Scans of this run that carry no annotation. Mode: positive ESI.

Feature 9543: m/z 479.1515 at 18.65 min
97.0112:100 479.1516:7

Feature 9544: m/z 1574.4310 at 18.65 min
149.0452:31 167.0560:46 215.4895:54 221.0849:25 225.0434:61 226.0441:10 239.0955:99 240.0963:17 281.0517:12 285.0107:29 299.0621:100 300.0628:20 344.9765:13 355.0700:49 356.0726:12 359.0288:58 360.0304:20 415.0363:10

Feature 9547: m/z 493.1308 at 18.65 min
61.9005:1 97.0112:100 110.9906:14 123.0420:3 137.0585:2 257.0291:2 325.6950:1 366.7972:1 397.8159:1 424.8026:1 493.1308:6

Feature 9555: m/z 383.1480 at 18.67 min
81.0706:1 210.0905:1 301.6843:1 323.1285:1 343.1357:28 360.0293:1 363.1418:13 383.1482:100

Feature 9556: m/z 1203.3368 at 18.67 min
91.0580:31 149.0452:26 167.0559:52 221.0842:23 225.0434:48 239.0954:73 240.0960:21 281.0507:14 285.0104:27 299.0623:100 300.0624:24 344.9778:14 355.0705:51 356.0714:18 359.0288:67 360.0292:24 415.0374:17 429.0877:16

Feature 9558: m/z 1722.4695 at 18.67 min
149.0452:33 167.0558:57 221.0849:39 225.0434:70 226.0439:14 239.0954:93 240.0976:18 281.0527:12 285.0102:28 299.0621:100 300.0631:18 344.9779:13 355.0701:52 356.0721:13 359.0285:61 360.0295:16 415.0366:11 429.0915:10

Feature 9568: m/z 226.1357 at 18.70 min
151.0886:1 208.1254:1 217.1550:1 226.1358:100

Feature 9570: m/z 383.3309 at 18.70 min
81.0706:3 210.0900:4 323.1305:2 343.1356:100 344.1386:9 360.0296:2 363.1419:50 364.1458:5 383.3305:31

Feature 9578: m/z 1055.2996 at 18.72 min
73.0476:51 91.0580:42 149.0451:27 167.0558:46 221.0847:19 225.0432:47 239.0953:79 240.0958:20 281.0506:12 285.0103:35 299.0623:100 300.0629:35 344.9772:15 355.0708:71 356.0715:32 359.0291:57 360.0287:24 415.0391:12

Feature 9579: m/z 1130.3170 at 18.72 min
91.0580:45 149.0452:36 167.0558:54 221.0851:31 225.0434:64 239.0953:89 240.0969:20 285.0098:34 299.0622:100 300.0631:27 301.0607:18 355.0708:71 356.0717:30 357.0693:24 359.0293:70 360.0308:32 361.0263:26 429.0898:22

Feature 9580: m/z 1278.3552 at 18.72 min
91.0578:17 149.0450:25 167.0558:59 221.0849:22 225.0434:60 239.0954:86 240.0963:19 285.0111:35 299.0623:100 300.0633:29 301.0609:18 344.9767:17 355.0702:60 356.0703:24 359.0295:65 360.0292:22 361.0264:15 712.8403:17

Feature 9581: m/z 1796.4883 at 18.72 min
149.0450:29 167.0558:49 221.0848:28 225.0432:73 226.0436:11 227.0226:11 239.0956:100 240.0957:14 281.0526:14 285.0102:35 299.0621:97 300.0626:22 344.9774:16 355.0709:52 356.0713:15 359.0287:64 360.0292:14 415.0358:13

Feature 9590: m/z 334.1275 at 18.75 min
274.1093:4 294.1152:100 314.1214:72 334.1277:35

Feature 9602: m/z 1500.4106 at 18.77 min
149.0454:28 167.0558:77 221.0847:32 225.0435:74 226.0437:13 239.0953:100 240.0961:23 281.0516:15 285.0107:31 299.0621:92 300.0634:29 355.0706:63 356.0716:17 359.0290:71 360.0314:24 361.0283:13 415.0369:14 429.0882:16

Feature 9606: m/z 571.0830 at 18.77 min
67.0488:1 85.1010:1 215.1651:5 215.1913:11 571.0834:100

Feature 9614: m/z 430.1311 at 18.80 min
97.0112:100 430.1316:6

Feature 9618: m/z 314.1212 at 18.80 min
147.0611:1 161.0684:2 217.1632:5 274.1092:11 294.1153:100 314.1214:14

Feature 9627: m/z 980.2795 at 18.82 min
73.0475:37 91.0579:38 149.0452:23 167.0559:40 221.0848:18 225.0433:37 239.0951:59 281.0509:12 285.0100:21 299.0622:100 341.0174:11 342.9960:5 344.9772:17 355.0705:48 359.0291:82 415.0364:19 418.9957:7 429.0892:16

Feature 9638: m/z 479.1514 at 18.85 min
97.0112:100 479.1512:8

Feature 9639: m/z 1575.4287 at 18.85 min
149.0450:28 167.0556:58 215.4833:51 215.5084:17 221.0850:29 225.0434:74 239.0953:99 240.0971:17 285.0097:36 299.0620:100 300.0632:24 344.9763:15 355.0717:54 356.0681:25 357.0672:15 359.0294:62 360.0296:30 361.0283:17

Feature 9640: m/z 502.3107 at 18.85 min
73.0476:1 91.0580:1 149.0448:1 167.0559:2 239.0944:1 281.0519:1 299.0620:3 344.9778:1 359.0276:1 415.0388:1 439.8454:2 487.2895:1 495.8342:2 496.8383:1 502.3109:100

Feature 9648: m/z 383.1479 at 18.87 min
60.9312:1 81.0706:1 210.0907:1 301.6812:1 343.1356:29 360.0288:1 363.1421:15 383.1481:100

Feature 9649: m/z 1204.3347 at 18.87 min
91.0579:26 149.0452:27 167.0557:65 221.0844:31 225.0432:55 239.0952:81 240.0967:20 285.0095:32 299.0623:100 300.0621:24 301.0588:16 355.0696:55 356.0706:18 357.0688:14 359.0289:73 360.0294:24 361.0266:20 429.0891:16

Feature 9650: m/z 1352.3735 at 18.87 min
149.0451:29 167.0559:60 221.0849:34 225.0431:66 239.0953:90 240.0963:16 285.0101:35 299.0619:100 300.0625:32 301.0611:20 355.0700:71 356.0716:17 359.0291:72 360.0287:27 361.0269:17 415.0366:19 429.0923:18 712.1383:15

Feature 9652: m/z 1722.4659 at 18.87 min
149.0451:32 167.0556:53 221.0852:32 225.0433:70 226.0438:13 239.0950:98 240.0956:17 285.0098:31 299.0619:100 300.0627:22 301.0594:12 344.9767:14 355.0704:51 356.0717:20 359.0294:61 360.0312:17 429.0910:12 712.5231:12

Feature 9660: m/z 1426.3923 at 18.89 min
149.0450:26 167.0556:63 218.8037:17 221.0847:26 225.0432:67 239.0952:87 240.0954:20 285.0092:29 299.0622:100 300.0627:24 301.0600:13 344.9779:15 355.0711:48 356.0731:19 357.0694:12 359.0285:63 360.0306:19 361.0279:15

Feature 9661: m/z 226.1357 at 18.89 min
151.0889:1 208.1255:1 226.1358:100

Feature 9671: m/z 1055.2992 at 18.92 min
73.0476:53 91.0580:44 149.0450:25 167.0558:50 221.0850:21 225.0434:42 239.0954:72 240.0957:22 281.0510:16 285.0097:31 299.0622:100 300.0626:34 344.9766:15 355.0705:72 356.0710:35 359.0293:59 360.0298:25 415.0398:18

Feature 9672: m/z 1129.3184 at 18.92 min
91.0580:38 149.0450:39 167.0555:62 221.0841:31 225.0432:74 226.0434:14 239.0953:98 240.0965:25 285.0098:38 299.0619:100 300.0619:36 344.9765:15 355.0702:86 356.0709:39 359.0290:88 360.0292:37 429.0893:21 430.0910:15

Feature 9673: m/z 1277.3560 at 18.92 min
91.0578:17 149.0450:23 167.0558:50 221.0845:23 225.0432:52 239.0952:93 240.0959:13 281.0523:13 285.0105:31 299.0622:100 300.0618:27 344.9769:16 355.0706:55 356.0706:22 359.0288:62 360.0308:21 415.0376:16 429.0877:13

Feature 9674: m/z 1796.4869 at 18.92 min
149.0452:25 167.0560:47 221.0850:29 225.0433:75 227.0218:13 239.0953:100 240.0970:19 285.0100:29 299.0621:96 300.0622:19 344.9767:15 355.0703:49 356.0708:13 359.0291:63 360.0296:15 415.0384:13 429.0893:12 712.9462:12

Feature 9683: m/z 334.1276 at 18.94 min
216.8112:2 274.1094:4 294.1153:100 314.1215:69 334.1279:34

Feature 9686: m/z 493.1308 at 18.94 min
97.0113:100 110.9903:13 123.0426:3 240.8955:1 424.8024:2 493.1276:8

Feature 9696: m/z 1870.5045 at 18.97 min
149.0449:35 167.0556:50 217.6534:22 217.6788:12 221.0849:36 225.0437:79 226.0439:13 239.0955:100 240.0958:15 285.0095:31 299.0620:99 300.0630:23 344.9771:15 355.0708:48 356.0725:11 359.0302:56 360.0306:22 415.0367:12

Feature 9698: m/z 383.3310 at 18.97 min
81.0706:3 210.0909:5 323.1321:2 343.1358:100 344.1397:8 360.0300:3 363.1419:49 364.1434:5 383.3304:31

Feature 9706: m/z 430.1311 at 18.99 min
97.0112:100 218.4737:1 430.1322:6

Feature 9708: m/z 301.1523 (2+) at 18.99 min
56.0502:8 58.0657:3 70.0659:21 84.0814:31 85.0766:33 97.0111:17 190.0865:11 201.1002:9 208.0964:4 218.0793:5 229.1030:6 240.2329:3 241.1353:8 259.1449:3 261.1396:10 277.1548:29 281.1464:20 301.1526:100

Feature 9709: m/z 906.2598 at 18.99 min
73.0476:39 91.0580:60 149.0450:25 167.0554:30 221.0851:25 225.0431:29 239.0955:57 281.0530:12 285.0100:41 299.0627:74 341.0169:13 344.9750:12 355.0700:68 359.0283:100 415.0407:11 418.9921:11 429.0877:26 702.0261:16

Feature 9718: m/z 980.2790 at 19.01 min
73.0475:35 91.0579:37 149.0452:25 167.0556:45 221.0845:19 225.0432:41 227.0234:7 239.0954:58 281.0529:14 285.0105:23 299.0621:100 341.0175:8 344.9764:15 355.0704:44 359.0287:85 415.0372:21 418.9952:8 429.0888:20

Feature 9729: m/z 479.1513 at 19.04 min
97.0112:100 479.1518:8

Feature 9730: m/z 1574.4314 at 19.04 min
149.0453:27 167.0557:59 215.4786:28 215.5055:26 221.0841:31 225.0433:74 226.0443:13 239.0951:100 240.0956:14 281.0514:13 285.0106:25 299.0622:93 300.0634:25 355.0711:59 356.0703:17 359.0286:60 360.0298:26 361.0268:13

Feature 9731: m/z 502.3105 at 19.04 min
73.0476:1 91.0577:1 149.0455:1 167.0552:2 215.7797:4 281.0519:1 299.0619:3 344.9769:1 359.0275:1 421.8360:1 439.8472:1 487.2857:1 495.8334:2 496.8376:1 502.3111:100

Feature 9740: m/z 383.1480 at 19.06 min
60.9292:1 81.0706:1 210.0897:1 343.1356:27 360.0295:1 363.1420:14 383.1481:100

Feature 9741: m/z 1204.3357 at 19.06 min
91.0579:33 149.0452:28 167.0557:61 221.0845:23 225.0432:62 239.0953:85 240.0965:20 285.0096:26 299.0618:100 300.0628:28 301.0604:21 355.0703:57 356.0711:23 357.0693:15 359.0293:75 360.0285:31 361.0264:23 429.0871:15

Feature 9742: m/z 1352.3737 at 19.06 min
149.0452:27 167.0559:62 221.0842:29 225.0429:68 239.0952:98 240.0957:17 285.0094:27 299.0623:100 300.0631:33 301.0597:16 355.0708:59 356.0690:26 357.0695:18 359.0289:66 360.0272:28 415.0360:17 429.0883:16 712.2779:15

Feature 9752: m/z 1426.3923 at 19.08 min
149.0452:26 167.0558:66 218.7986:17 221.0857:28 225.0432:66 239.0953:95 240.0966:17 285.0096:27 299.0618:100 300.0627:31 301.0617:13 344.9797:15 355.0704:51 356.0717:19 359.0294:72 360.0294:24 361.0286:15 415.0368:14

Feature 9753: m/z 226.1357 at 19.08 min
151.0879:1 208.1246:1 226.1358:100

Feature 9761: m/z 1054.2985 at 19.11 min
73.0476:40 91.0580:33 149.0452:23 167.0558:38 221.0847:22 225.0433:42 227.0222:5 239.0954:66 281.0506:10 285.0097:31 299.0622:100 341.0169:8 344.9770:16 355.0704:71 359.0289:56 415.0376:17 418.9949:10 429.0895:13

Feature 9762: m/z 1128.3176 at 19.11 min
91.0579:32 149.0450:26 167.0557:47 221.0846:28 225.0431:57 227.0228:6 239.0953:86 281.0511:14 285.0100:35 299.0619:100 301.6830:7 341.0184:10 344.9771:16 355.0702:87 359.0289:84 415.0391:20 418.9924:11 429.0897:29

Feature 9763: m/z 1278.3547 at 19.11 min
91.0581:19 149.0455:28 167.0558:55 221.0855:27 225.0432:62 239.0955:98 240.0966:17 285.0102:33 299.0621:100 300.0631:27 301.0595:19 344.9767:17 355.0701:66 356.0729:21 359.0294:62 360.0328:21 361.0269:16 712.5753:16

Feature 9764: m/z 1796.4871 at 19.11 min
149.0453:26 167.0556:48 217.4768:23 221.0840:29 225.0433:77 227.0218:12 239.0954:92 240.0964:15 281.0509:11 285.0102:31 299.0621:100 300.0635:17 344.9775:16 355.0707:45 356.0698:11 359.0286:65 360.0292:15 415.0364:12

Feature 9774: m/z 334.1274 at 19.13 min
216.8022:2 274.1093:4 294.1152:100 314.1214:71 334.1277:34

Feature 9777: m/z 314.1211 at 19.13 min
147.0612:2 161.0693:1 217.1534:2 217.1801:4 268.2642:2 274.1085:11 294.1151:100 314.1210:16

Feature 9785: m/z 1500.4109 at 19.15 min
149.0451:25 167.0559:56 218.2638:22 221.0844:22 225.0431:69 239.0955:95 240.0957:18 281.0531:13 285.0096:32 299.0622:100 300.0628:24 355.0708:59 356.0688:20 359.0295:62 360.0312:24 361.0272:15 415.0377:15 429.0890:16

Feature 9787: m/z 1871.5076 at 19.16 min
149.0449:35 167.0559:54 217.6656:40 221.0843:33 225.0434:81 239.0954:100 240.0978:18 285.0081:29 299.0616:99 300.0624:33 301.0602:14 355.0698:56 356.0699:16 357.0671:13 359.0280:50 360.0294:22 361.0272:13 429.0917:14

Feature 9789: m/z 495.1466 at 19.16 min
57.0707:2 89.0602:2 97.0112:100 98.0147:1 99.0070:5 108.0984:1 309.3528:1 327.0747:2 383.1422:4 439.2057:6 477.1351:8 495.1448:5

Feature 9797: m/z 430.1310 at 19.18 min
97.0112:100 430.1312:5

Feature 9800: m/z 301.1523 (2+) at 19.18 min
56.0502:8 58.0658:3 60.9268:4 70.0658:17 84.0814:26 85.0766:35 97.0113:13 190.0867:9 201.1005:9 218.0793:5 229.1026:6 240.2326:4 241.1345:7 259.1453:3 261.1406:10 277.1551:24 281.1458:15 301.1523:100

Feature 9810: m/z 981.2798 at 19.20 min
73.0475:40 91.0580:53 149.0450:26 167.0558:52 221.0855:20 225.0431:43 239.0953:67 240.0959:19 285.0103:23 299.0622:100 300.0626:39 344.9764:14 355.0707:43 356.0707:22 359.0289:73 360.0296:35 415.0372:19 429.0907:14

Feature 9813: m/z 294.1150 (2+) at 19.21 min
61.4219:1 97.0113:8 98.0145:3 133.0460:1 147.0605:7 161.0697:6 169.0764:3 170.0968:27 180.1296:1 184.1125:17 212.1075:29 217.4623:6 230.8746:2 247.0983:2 274.1091:25 279.0925:1 294.1158:100 301.6728:2

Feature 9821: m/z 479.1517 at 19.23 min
97.0112:100 479.1515:7

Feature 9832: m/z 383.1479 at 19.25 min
81.0702:1 210.0909:1 343.1358:29 360.0298:1 363.1420:14 383.1483:100

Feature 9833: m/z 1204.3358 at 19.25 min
91.0581:35 149.0452:29 167.0557:61 221.0852:30 225.0431:58 239.0953:87 240.0948:18 285.0100:29 299.0620:100 300.0633:28 301.0615:20 355.0700:54 356.0719:23 357.0685:18 359.0292:70 360.0299:30 361.0272:23 429.0856:16

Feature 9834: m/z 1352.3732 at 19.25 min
149.0450:32 167.0556:57 221.0847:34 225.0431:72 226.0438:14 239.0954:83 240.0957:18 281.0526:15 285.0102:40 299.0621:100 300.0620:30 301.0594:20 355.0699:67 356.0713:18 359.0290:73 360.0293:24 361.0266:17 429.0905:17

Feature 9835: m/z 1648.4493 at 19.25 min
149.0451:27 167.0560:62 221.0848:33 225.0432:75 226.0438:16 227.0213:13 239.0952:100 240.0962:18 285.0102:33 299.0623:95 300.0643:25 344.9776:14 355.0708:50 356.0728:21 359.0289:63 360.0311:16 429.0903:13 712.7011:15

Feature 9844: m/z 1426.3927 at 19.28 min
149.0451:28 167.0557:66 218.8040:16 221.0847:30 225.0430:69 239.0953:100 240.0955:23 285.0080:27 299.0620:100 300.0641:28 301.0592:16 344.9787:16 355.0709:60 356.0693:18 359.0292:74 360.0301:22 361.0282:14 429.0851:16

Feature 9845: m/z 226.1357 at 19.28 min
151.0881:1 208.1243:1 217.1554:1 226.1359:100

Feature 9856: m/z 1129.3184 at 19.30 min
91.0580:36 149.0451:31 167.0558:55 221.0849:27 225.0432:59 239.0952:87 240.0961:22 281.0515:15 285.0102:34 299.0622:100 300.0628:33 355.0706:78 356.0719:34 359.0289:85 360.0298:33 415.0379:21 429.0889:22 430.0869:15

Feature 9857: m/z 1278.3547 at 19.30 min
91.0582:20 149.0454:31 167.0558:66 221.0845:27 225.0436:65 239.0953:87 240.0968:22 285.0099:29 299.0623:100 300.0630:30 301.0596:18 355.0704:60 356.0699:22 357.0681:15 359.0292:71 360.0280:22 361.0282:21 712.8388:14

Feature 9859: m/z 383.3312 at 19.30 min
81.0706:3 210.0901:4 323.1286:2 343.1356:100 344.1385:8 360.0298:3 363.1417:47 364.1470:4 383.3304:31

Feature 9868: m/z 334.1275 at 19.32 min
161.0698:1 216.8032:3 274.1097:4 294.1152:100 314.1215:77 334.1277:36

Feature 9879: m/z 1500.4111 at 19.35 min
149.0452:25 167.0557:54 218.2649:21 221.0846:33 225.0431:65 239.0952:94 240.0952:19 285.0106:32 299.0619:100 300.0617:23 301.0617:13 344.9789:15 355.0703:53 356.0723:16 359.0287:59 360.0266:19 415.0380:14 429.0916:16

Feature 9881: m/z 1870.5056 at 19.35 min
149.0451:30 167.0559:42 217.6519:13 217.6779:23 221.0839:28 225.0434:79 226.0436:12 239.0951:98 240.0957:19 281.0529:13 285.0083:26 299.0619:100 300.0623:21 344.9779:14 355.0698:55 356.0706:12 359.0296:49 360.0295:15

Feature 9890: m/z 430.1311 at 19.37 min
97.0112:100 430.1313:5

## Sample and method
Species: Danio rerio
Instrument: Thermo Q Exactive HF-X Orbitrap
Preparation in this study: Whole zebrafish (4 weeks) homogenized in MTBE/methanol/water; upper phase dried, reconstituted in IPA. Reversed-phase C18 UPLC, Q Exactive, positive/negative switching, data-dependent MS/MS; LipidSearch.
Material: muscle
Method: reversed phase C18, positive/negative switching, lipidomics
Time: 4 weeks
Genotype: tango2 mutant
Sample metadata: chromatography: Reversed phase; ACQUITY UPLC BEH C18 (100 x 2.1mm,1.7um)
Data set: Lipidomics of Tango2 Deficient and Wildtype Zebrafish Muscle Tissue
